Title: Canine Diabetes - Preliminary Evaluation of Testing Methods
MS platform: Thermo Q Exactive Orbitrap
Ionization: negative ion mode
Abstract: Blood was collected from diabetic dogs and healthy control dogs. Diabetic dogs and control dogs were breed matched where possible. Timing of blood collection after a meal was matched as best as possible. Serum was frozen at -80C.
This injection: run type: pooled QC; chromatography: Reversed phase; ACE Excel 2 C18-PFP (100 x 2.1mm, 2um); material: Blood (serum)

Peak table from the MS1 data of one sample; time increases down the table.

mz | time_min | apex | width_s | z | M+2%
136.0515 | 15.14 | 1.9e5 | 1 | - | -
122.0360 | 15.14 | 1.7e5 | 1 | - | -
120.0567 | 15.14 | 1.7e5 | 1 | - | -
148.0517 | 15.14 | 1.1e5 | 1 | - | -
107.0249 | 15.14 | 8.6e4 | 1 | - | -
159.0675 | 15.14 | 8.6e4 | 1 | - | -
186.0785 | 15.14 | 7.9e4 | 1 | - | -
147.0674 | 15.14 | 7.4e4 | 1 | - | -
175.0626 | 15.14 | 7.1e4 | 1 | - | -
108.0202 | 15.14 | 6.4e4 | 1 | - | -
99.9254 | 15.19 | 3.0e5 | 8 | - | -
856.5998 | 15.19 | 3.6e5 | 140 | - | -
112.9987 | 15.20 | 1.1e5 | 35 | - | -
116.9620 | 15.22 | 1.4e5 | 2 | - | -
857.6045 | 15.22 | 1.0e5 | 68 | - | -
124.0516 | 15.22 | 9.6e4 | 5 | - | -
132.0566 | 15.22 | 1.1e5 | 2 | - | -
121.0520 | 15.22 | 8.9e4 | 3 | - | -
159.0674 | 15.22 | 5.7e4 | 3 | - | -
785.5061 | 15.26 | 7.4e4 | 2 | 1 | 14
928.5285 | 15.26 | 6.0e4 | 54 | - | -
117.0609 | 15.26 | 8.7e4 | 1 | - | -
99.9254 | 15.26 | 3.0e5 | 2 | - | -
186.0783 | 15.28 | 8.1e4 | 2 | - | -
108.0202 | 15.29 | 6.2e4 | 2 | - | -
91.0297 | 15.29 | 8.2e4 | 14 | - | -
297.2431 | 15.30 | 6.7e4 | 3 | 1 | -
98.9389 | 15.30 | 1.9e5 | 7 | - | -
922.5790 | 15.30 | 1.0e5 | 124 | - | -
299.2590 | 15.32 | 2.9e5 | 3 | 1 | -
926.5214 | 15.32 | 2.2e5 | 127 | - | -
301.2172 | 15.32 | 1.9e5 | 3 | 1 | -
116.7983 | 15.33 | 6.0e4 | 3 | - | -
171.0674 | 15.33 | 7.4e4 | 1 | - | -
172.0628 | 15.33 | 6.2e4 | 1 | - | -
147.0674 | 15.33 | 5.7e4 | 2 | - | -
116.7954 | 15.36 | 7.3e4 | 2 | - | -
117.0618 | 15.37 | 8.2e4 | 1 | - | -
92.0250 | 15.38 | 3.2e5 | 30 | - | -
130.0410 | 15.38 | 2.0e5 | 3 | - | -
163.0625 | 15.38 | 1.4e5 | 2 | - | -
118.0409 | 15.38 | 1.1e5 | 3 | - | -
90.0093 | 15.38 | 8.3e4 | 2 | - | -
104.0251 | 15.38 | 7.1e4 | 1 | - | -
194.9736 | 15.38 | 7.1e4 | 1 | - | -
123.0564 | 15.38 | 6.7e4 | 1 | - | -
159.0675 | 15.38 | 5.8e4 | 2 | - | -
108.0202 | 15.38 | 5.8e4 | 6 | - | -
95.0248 | 15.38 | 5.7e4 | 1 | - | -
91.0298 | 15.38 | 8.4e4 | 12 | - | -
98.9389 | 15.40 | 2.0e5 | 2 | - | -
776.5443 | 15.41 | 5.8e4 | 60 | - | -
413.2907 | 15.42 | 8.4e4 | 2 | 1 | -
99.9254 | 15.43 | 3.1e5 | 11 | - | -
220.1468 | 15.44 | 6.3e4 | 2 | - | -
117.0610 | 15.44 | 7.3e4 | 1 | - | -
277.2170 | 15.46 | 6.0e4 | 2 | - | -
98.9389 | 15.46 | 2.2e5 | 4 | - | -
844.5607 | 15.46 | 8.2e4 | 130 | - | -
927.5249 | 15.47 | 1.3e5 | 123 | - | -
119.9330 | 15.47 | 6.6e4 | 168 | - | -
194.9736 | 15.47 | 6.0e4 | 5 | - | -
99.9254 | 15.48 | 3.0e5 | 2 | - | -
117.0606 | 15.50 | 1.1e5 | 2 | - | -
116.7984 | 15.51 | 6.8e4 | 2 | - | -
116.8948 | 15.51 | 1.6e5 | 31 | - | -
98.9389 | 15.52 | 2.0e5 | 6 | - | -
116.7949 | 15.52 | 7.1e4 | 4 | - | -
99.9254 | 15.53 | 3.0e5 | 2 | - | -
116.9635 | 15.53 | 1.3e5 | 2 | - | -
99.9254 | 15.55 | 3.0e5 | 1 | - | -
90.0093 | 15.56 | 5.7e4 | 1 | - | -
148.0517 | 15.57 | 9.6e4 | 1 | - | -
194.9736 | 15.57 | 7.2e4 | 2 | - | -
186.0783 | 15.57 | 5.9e4 | 2 | - | -
117.0609 | 15.59 | 7.8e4 | 2 | - | -
99.9254 | 15.59 | 3.1e5 | 8 | - | -
90.0093 | 15.59 | 6.2e4 | 1 | - | -
143.0364 | 15.59 | 8.3e4 | 4 | - | -
140.9861 | 15.60 | 2.0e5 | 207 | - | -
89.0239 | 15.61 | 5.8e4 | 13 | - | -
98.9389 | 15.63 | 2.3e5 | 8 | - | -
116.7954 | 15.65 | 9.4e4 | 1 | - | -
214.8593 | 15.65 | 1.4e5 | 140 | - | -
131.0364 | 15.66 | 2.1e5 | 4 | - | -
148.0517 | 15.66 | 7.3e4 | 3 | - | -
159.0674 | 15.66 | 5.6e4 | 1 | - | -
241.0560 | 15.67 | 8.2e4 | 3 | - | -
223.0279 | 15.67 | 8.1e4 | 3 | - | -
313.0783 | 15.67 | 3.6e5 | 4 | 1 | 16
581.1401 | 15.67 | 9.5e4 | 3 | 1 | 36
240.0594 | 15.67 | 1.1e5 | 4 | - | -
117.0608 | 15.69 | 1.1e5 | 2 | 1 | -
116.7986 | 15.70 | 6.8e4 | 2 | - | -
116.9618 | 15.72 | 1.6e5 | 42 | - | -
112.9986 | 15.73 | 9.8e4 | 10 | - | -
427.1580 | 15.74 | 7.0e4 | 2 | 1 | -
159.0674 | 15.75 | 7.0e4 | 3 | - | -
90.0093 | 15.75 | 6.1e4 | 1 | - | -
147.0674 | 15.75 | 5.7e4 | 3 | - | -
99.9253 | 15.76 | 3.3e5 | 7 | - | -
149.0466 | 15.77 | 7.3e4 | 10 | - | -
186.0784 | 15.77 | 6.6e4 | 3 | - | -
191.0574 | 15.77 | 5.6e4 | 3 | - | -
194.9735 | 15.78 | 7.7e4 | 7 | - | -
112.9986 | 15.78 | 9.7e4 | 6 | - | -
98.9389 | 15.79 | 2.5e5 | 15 | - | -
102.9326 | 15.79 | 2.4e5 | 204 | - | -
185.9159 | 15.79 | 9.4e4 | 139 | - | -
169.8340 | 15.79 | 8.1e4 | 40 | - | -
113.9265 | 15.79 | 6.9e4 | 131 | - | -
327.1266 | 15.79 | 5.6e4 | 2 | 1 | -
375.1319 | 15.79 | 8.8e4 | 2 | 1 | -
537.4157 | 15.80 | 9.2e4 | 3 | - | -
142.9290 | 15.80 | 3.6e5 | 205 | - | -
162.9310 | 15.80 | 1.7e5 | 39 | - | -
104.9287 | 15.80 | 1.2e5 | 205 | - | -
318.7788 | 15.82 | 5.7e4 | 79 | - | -
137.8917 | 15.83 | 2.0e5 | 37 | - | -
257.8455 | 15.83 | 9.7e4 | 130 | - | -
99.9253 | 15.84 | 3.2e5 | 5 | - | -
132.9002 | 15.84 | 2.7e5 | 37 | - | -
138.8904 | 15.85 | 1.4e5 | 55 | - | -
118.9326 | 15.85 | 4.0e5 | 195 | - | -
90.0093 | 15.86 | 5.5e4 | 1 | - | -
174.8635 | 15.87 | 1.3e5 | 139 | - | -
256.8462 | 15.87 | 4.1e5 | 139 | - | -
218.8532 | 15.87 | 4.1e5 | 140 | - | -
220.8489 | 15.87 | 1.5e5 | 94 | - | -
217.8537 | 15.88 | 2.9e5 | 140 | - | -
117.0601 | 15.88 | 8.8e4 | 1 | - | -
116.7974 | 15.88 | 7.7e4 | 3 | - | -
117.0624 | 15.89 | 6.5e4 | 1 | - | -
219.8533 | 15.89 | 5.8e4 | 70 | - | -
457.1838 | 15.92 | 6.9e4 | 8 | - | -
99.9253 | 15.92 | 3.3e5 | 3 | - | -
401.1473 | 15.93 | 5.8e4 | 3 | 1 | 40
353.1423 | 15.93 | 5.6e4 | 2 | - | -
90.0094 | 15.95 | 6.0e4 | 1 | - | -
99.9253 | 15.96 | 3.2e5 | 2 | - | -
403.1581 | 15.97 | 1.8e5 | 2 | 1 | -
371.2200 | 15.97 | 9.6e4 | 3 | 1 | -
451.1639 | 15.98 | 7.1e4 | 3 | - | -
89.0239 | 15.98 | 6.5e4 | 18 | - | -
99.9253 | 15.99 | 3.3e5 | 4 | - | -
92.0250 | 15.99 | 2.6e5 | 8 | - | -
90.0094 | 15.99 | 1.3e5 | 1 | - | -
98.9389 | 16.00 | 2.3e5 | 5 | - | -
116.9636 | 16.00 | 1.2e5 | 1 | - | -
145.0518 | 16.02 | 4.1e5 | 2 | 1 | -
131.0364 | 16.02 | 3.5e5 | 2 | - | -
109.0406 | 16.02 | 3.1e5 | 4 | - | -
130.0410 | 16.02 | 2.5e5 | 4 | - | -
110.0360 | 16.02 | 2.0e5 | 16 | - | -
122.0360 | 16.02 | 1.9e5 | 2 | - | -
205.9662 | 16.02 | 1.9e5 | 11 | - | -
157.0518 | 16.02 | 1.8e5 | 1 | - | -
120.0566 | 16.02 | 1.8e5 | 2 | - | -
163.0625 | 16.02 | 1.7e5 | 9 | - | -
136.0514 | 16.02 | 1.7e5 | 2 | - | -
132.0566 | 16.02 | 1.6e5 | 1 | - | -
133.0519 | 16.02 | 1.5e5 | 12 | - | -
118.0409 | 16.02 | 1.5e5 | 2 | - | -
134.0359 | 16.02 | 1.4e5 | 2 | - | -
121.0520 | 16.02 | 1.3e5 | 2 | - | -
124.0516 | 16.02 | 1.2e5 | 3 | - | -
148.0516 | 16.02 | 1.1e5 | 1 | - | -
186.0783 | 16.02 | 1.1e5 | 1 | - | -
107.0250 | 16.02 | 1.0e5 | 2 | - | -
194.9735 | 16.02 | 9.3e4 | 3 | - | -
159.0674 | 16.02 | 9.0e4 | 1 | - | -
149.0466 | 16.02 | 8.7e4 | 12 | - | -
172.0628 | 16.02 | 8.6e4 | 1 | - | -
175.0623 | 16.02 | 8.5e4 | 1 | - | -
147.0673 | 16.02 | 8.4e4 | 1 | - | -
108.0202 | 16.02 | 8.3e4 | 10 | - | -
158.0470 | 16.02 | 8.0e4 | 1 | - | -
116.7957 | 16.02 | 7.5e4 | 2 | - | -
120.0203 | 16.02 | 6.5e4 | 1 | - | -
150.0671 | 16.02 | 6.1e4 | 1 | - | -
161.0467 | 16.02 | 5.9e4 | 1 | - | -
138.0672 | 16.02 | 5.8e4 | 4 | - | -
202.0734 | 16.02 | 5.8e4 | 1 | - | -
104.0252 | 16.02 | 5.8e4 | 1 | - | -
198.0784 | 16.02 | 5.7e4 | 1 | - | -
173.0827 | 16.02 | 5.7e4 | 1 | - | -
155.0363 | 16.02 | 5.7e4 | 2 | - | -
90.0093 | 16.06 | 8.7e4 | 1 | - | -
99.9254 | 16.07 | 3.0e5 | 2 | - | -
98.9389 | 16.08 | 2.2e5 | 6 | - | -
254.8518 | 16.08 | 6.0e4 | 92 | - | -
573.4524 | 16.09 | 6.3e4 | 3 | 1 | -
116.7953 | 16.10 | 9.3e4 | 3 | - | -
117.0600 | 16.10 | 9.3e4 | 3 | - | -
286.8409 | 16.10 | 8.8e4 | 61 | - | -
142.0409 | 16.11 | 5.7e4 | 7 | - | -
186.0784 | 16.12 | 8.0e4 | 1 | - | -
89.0239 | 16.12 | 6.2e4 | 9 | - | -
104.0251 | 16.12 | 6.2e4 | 1 | - | -
329.2489 | 16.12 | 6.6e4 | 3 | 1 | -
